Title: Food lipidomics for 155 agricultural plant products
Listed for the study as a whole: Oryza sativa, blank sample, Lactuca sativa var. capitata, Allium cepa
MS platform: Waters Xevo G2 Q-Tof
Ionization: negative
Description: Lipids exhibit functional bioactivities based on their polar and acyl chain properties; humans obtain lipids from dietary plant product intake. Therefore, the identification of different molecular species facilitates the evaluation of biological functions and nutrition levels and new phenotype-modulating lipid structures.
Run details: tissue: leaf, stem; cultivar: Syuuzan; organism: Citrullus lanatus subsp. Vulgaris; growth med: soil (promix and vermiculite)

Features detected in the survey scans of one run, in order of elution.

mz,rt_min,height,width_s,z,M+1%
278.7436,13.47,2.1e2,4,-,-
180.8410,13.48,6.7e2,5,-,-
206.9732,13.48,2.6e2,3,-,-
160.8363,13.48,2.5e2,2,-,-
195.8112,13.48,3.1e2,4,-,-
180.8374,13.49,6.8e2,2,-,-
141.8692,13.49,3.2e2,3,-,-
102.9522,13.49,2.8e2,2,-,-
142.8826,13.49,2.5e2,1,-,-
121.0421,13.49,2.5e2,3,-,-
130.0431,13.49,2.2e2,3,-,-
257.8204,13.50,2.5e2,2,-,-
144.8812,13.51,3.9e2,2,-,-
136.8615,13.51,2.8e2,2,-,-
189.8588,13.51,3.0e2,3,-,-
162.8437,13.51,2.3e2,4,-,-
187.8620,13.52,6.2e2,3,-,-
174.9565,13.52,3.8e2,2,-,-
276.7446,13.52,3.1e2,2,-,-
320.7166,13.52,2.6e2,3,-,-
123.0573,13.52,2.3e2,3,-,-
221.8448,13.52,4.2e2,3,-,-
214.8768,13.52,3.0e2,2,-,-
160.8409,13.53,3.1e2,2,-,-
197.8090,13.53,5.2e2,11,-,-
146.9653,13.53,2.4e2,2,-,-
199.8081,13.53,2.3e2,5,-,-
322.7160,13.54,4.9e2,3,-,-
162.8410,13.55,3.1e2,3,-,-
136.8607,13.56,2.7e2,4,-,-
168.8868,13.56,2.7e2,2,-,-
693.4498,13.56,2.2e2,3,-,-
195.8120,13.56,4.9e2,2,-,-
142.8788,13.56,2.1e2,3,-,-
178.9760,13.57,2.0e2,2,-,-
219.8458,13.58,6.5e2,2,-,-
180.9213,13.58,5.7e2,6,-,-
137.0100,13.58,2.9e2,3,-,-
182.9215,13.58,2.8e2,2,-,-
341.0507,13.59,1.9e2,4,-,-
162.8371,13.59,3.8e2,2,-,-
160.8416,13.59,2.9e2,4,-,-
210.9454,13.59,2.9e2,3,-,-
669.4413,13.59,2.8e2,3,-,-
107.0260,13.60,3.1e2,2,-,-
206.9751,13.60,2.6e2,3,-,-
148.0504,13.60,3.4e2,4,-,-
110.0387,13.60,2.3e2,3,-,-
189.8577,13.60,2.3e2,2,-,-
187.8601,13.61,3.7e2,3,-,-
125.8708,13.61,2.7e2,1,-,-
143.8665,13.61,2.2e2,2,-,-
134.8662,13.62,6.4e2,8,-,-
320.7198,13.62,3.5e2,2,-,-
318.7192,13.62,2.3e2,2,-,-
180.9249,13.63,2.4e2,3,-,-
139.0537,13.63,3.0e2,1,-,-
276.7432,13.64,4.0e2,1,-,-
195.8125,13.64,3.6e2,2,-,-
214.8831,13.64,2.1e2,2,-,-
169.8715,13.64,1.9e2,2,-,-
221.8442,13.65,5.8e2,3,-,-
197.8056,13.65,4.7e2,3,-,-
121.0414,13.65,2.6e2,2,-,-
162.8400,13.66,2.8e2,2,-,-
255.8211,13.67,2.6e2,4,-,-
123.0559,13.67,5.0e2,1,-,-
189.8618,13.67,2.7e2,2,-,-
168.8874,13.67,2.6e2,3,-,-
146.9689,13.67,2.3e2,3,-,-
195.8090,13.67,6.7e2,3,-,-
160.8426,13.67,3.4e2,1,-,-
182.9183,13.68,3.2e2,2,-,-
199.8065,13.69,2.4e2,2,-,-
141.8674,13.69,2.1e2,4,-,-
206.9760,13.69,2.0e2,2,-,-
160.8397,13.70,2.6e2,1,-,-
169.8776,13.70,2.3e2,2,-,-
276.7423,13.70,2.0e2,3,-,-
137.0052,13.71,6.0e2,2,-,-
176.8368,13.71,5.9e2,1,-,-
243.8961,13.71,2.8e2,2,-,-
195.8132,13.71,2.6e2,2,-,-
341.0484,13.71,2.2e2,4,-,-
121.0443,13.72,2.7e2,3,-,-
162.8347,13.72,2.3e2,2,-,-
187.8611,13.72,3.2e2,4,-,-
257.8217,13.73,3.8e2,2,-,-
178.9789,13.74,2.8e2,2,-,-
136.8623,13.74,2.8e2,3,-,-
195.8108,13.74,4.3e2,3,-,-
210.9482,13.74,3.3e2,3,-,-
189.8594,13.75,2.7e2,4,-,-
137.0120,13.75,2.3e2,2,-,-
199.8049,13.76,3.4e2,3,-,-
182.9198,13.76,2.9e2,4,-,-
141.8707,13.76,2.6e2,3,-,-
180.8401,13.77,7.3e2,2,-,-
144.8824,13.77,3.2e2,4,-,-
216.8814,13.77,2.0e2,2,-,-
